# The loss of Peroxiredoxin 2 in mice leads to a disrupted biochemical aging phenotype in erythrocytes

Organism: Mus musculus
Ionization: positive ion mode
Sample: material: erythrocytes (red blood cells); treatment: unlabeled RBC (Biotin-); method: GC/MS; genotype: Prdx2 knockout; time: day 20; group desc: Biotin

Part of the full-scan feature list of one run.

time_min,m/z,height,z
15.28,119.1,8.6e4,-
15.29,72.4,2.4e5,-
15.31,177.1,1.0e5,-
15.31,340.1,8.5e4,-
15.31,416.2,8.3e4,-
15.32,280.1,1.0e5,-
15.32,249.2,9.2e4,-
15.32,146.3,9.0e4,-
15.32,93.1,7.1e4,-
15.33,192.1,1.0e5,-
15.33,96.9,1.0e5,-
15.33,131.0,8.6e4,-
15.34,95.3,8.2e4,-
15.35,355.3,1.1e5,-
15.35,135.0,1.0e5,1
15.35,268.2,7.7e4,-
15.35,129.1,6.8e4,-
15.35,250.0,6.5e4,-
15.35,72.3,2.4e5,-
15.36,133.2,1.5e5,-
15.36,266.6,7.3e4,-
15.37,328.1,1.2e5,-
15.37,205.7,1.2e5,-
15.37,134.2,7.0e4,-
15.38,251.1,1.2e5,-
15.38,132.3,8.7e4,-
15.38,219.1,7.0e4,-
15.38,356.2,1.1e5,-
15.38,149.1,9.9e4,1
15.39,264.6,6.7e4,-
15.39,253.1,7.3e4,-
15.40,265.2,1.9e5,-
15.40,133.9,6.4e4,-
15.40,430.3,8.5e4,-
15.40,146.0,8.0e4,-
15.40,357.1,7.5e4,1
15.41,78.1,7.2e4,-
15.41,194.1,7.6e4,-
15.41,119.2,6.4e4,-
15.41,133.3,1.3e5,-
